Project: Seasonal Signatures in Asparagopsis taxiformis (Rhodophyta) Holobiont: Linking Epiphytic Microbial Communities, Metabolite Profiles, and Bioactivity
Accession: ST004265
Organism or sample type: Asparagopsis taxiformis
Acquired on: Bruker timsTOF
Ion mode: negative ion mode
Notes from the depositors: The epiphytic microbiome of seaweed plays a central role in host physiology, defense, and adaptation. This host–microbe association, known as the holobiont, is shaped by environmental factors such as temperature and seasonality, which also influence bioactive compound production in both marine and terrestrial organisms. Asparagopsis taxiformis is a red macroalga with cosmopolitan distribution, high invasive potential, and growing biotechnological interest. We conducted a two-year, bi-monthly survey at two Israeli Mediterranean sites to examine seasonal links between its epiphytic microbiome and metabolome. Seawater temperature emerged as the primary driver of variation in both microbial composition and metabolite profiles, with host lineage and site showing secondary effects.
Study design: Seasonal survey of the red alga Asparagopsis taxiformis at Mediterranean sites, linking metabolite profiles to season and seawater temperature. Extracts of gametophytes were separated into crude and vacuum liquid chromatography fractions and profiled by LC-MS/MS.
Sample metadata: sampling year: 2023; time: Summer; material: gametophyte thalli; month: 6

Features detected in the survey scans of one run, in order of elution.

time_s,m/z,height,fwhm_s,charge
664,312.2918,1.8e5,16,1
664,509.3626,1.2e5,33,1
664,694.2713,1.1e5,13,1
664,677.5504,5.3e4,29,1
664,817.5112,3.6e4,8,1
664,831.5270,2.8e4,8,1
664,587.3403,2.7e4,42,1
664,653.4600,1.7e4,27,1
664,411.3849,1.7e4,9,1
664,741.4803,1.1e4,8,1
664,443.2430,1.1e4,46,-
664,755.4957,1.0e4,8,-
664,677.4499,7.9e3,48,1
664,658.2904,7.1e3,13,1
664,611.3304,6.6e3,59,-
664,807.4828,6.4e3,9,1
664,723.4554,5.1e3,79,-
664,643.5760,4.8e3,44,1
664,578.2698,4.1e3,16,1
664,569.3299,4.1e3,24,1
664,731.4431,3.7e3,13,1
664,723.4987,3.5e3,37,1
664,771.5058,3.2e3,8,-
666,673.5089,1.5e4,7,1
666,648.3124,1.5e4,11,1
666,953.4492,1.2e4,7,-
666,668.3191,1.2e4,11,1
666,662.3285,8.2e3,9,1
666,116.9287,7.6e3,65,-
666,161.1006,5.1e3,50,-
666,445.2404,4.4e3,48,-
666,442.8562,4.3e3,15,2
666,871.4587,4.0e3,24,1
666,840.4785,3.7e3,31,1
666,759.6186,3.4e3,58,-
667,311.2963,1.7e5,7,-
667,761.5795,7.0e3,63,1
667,850.5069,4.8e3,28,1
667,963.4457,4.2e3,16,1
667,977.4621,3.4e3,13,1
669,436.8562,4.8e4,8,2
669,767.4954,2.1e4,8,1
669,781.5113,1.6e4,8,1
669,874.7178,8.2e3,8,1
669,757.4669,4.8e3,8,-
669,841.5322,4.7e3,7,-
669,855.5459,3.5e3,9,-
671,337.3118,3.9e4,8,1
671,965.4487,5.7e3,11,1
671,955.4189,3.8e3,12,1
672,434.3095,2.1e4,7,1
672,919.4458,6.7e3,10,1
672,556.4587,4.8e3,12,1
672,391.3587,4.1e3,11,-
672,793.5438,4.1e3,24,1
674,801.5738,3.6e4,19,1
674,592.4355,5.0e3,14,1
674,602.4641,4.0e3,12,-
675,815.5894,2.2e4,22,1
675,755.5683,3.6e3,23,1
676,791.5435,8.9e3,23,1
676,793.5128,3.8e3,13,1
679,843.5271,4.7e3,7,1
679,857.5425,3.4e3,7,-
680,460.3434,1.1e4,6,1
680,449.8640,5.8e3,8,2
683,353.3432,7.0e4,12,1
684,282.2811,2.4e4,10,1
684,672.2745,4.5e3,12,1
685,686.3094,1.3e5,12,1
687,700.3249,4.2e4,11,1
687,676.2801,6.9e3,11,1
687,516.2888,5.1e3,14,-
695,983.5955,1.3e4,9,1
695,973.5668,3.9e3,13,1
696,997.6110,2.0e4,11,1
696,937.5898,7.4e3,15,1
702,236.9166,2.8e4,10,-
702,237.9163,4.5e3,10,-
703,238.9127,1.3e4,13,-
715,352.8635,5.1e3,17,-
715,246.8987,4.2e3,18,-
715,286.8915,3.3e3,23,-
716,118.9520,4.1e3,24,-
720,392.8574,3.6e3,29,-
728,824.7261,7.7e3,26,-
728,375.8707,4.5e3,27,-
728,640.7828,4.4e3,22,-
728,685.7774,4.0e3,21,-
729,718.7626,6.0e3,25,-
731,294.9045,2.7e4,42,-
731,440.8613,1.7e4,33,-
731,206.9504,1.4e4,50,-
731,367.8836,1.3e4,26,1
731,559.8163,4.8e3,23,-
731,117.9288,4.1e3,49,-
732,400.8690,4.5e4,33,1
732,100.9858,1.7e4,45,-
732,612.7984,1.4e4,27,-
732,347.8873,1.4e4,27,-
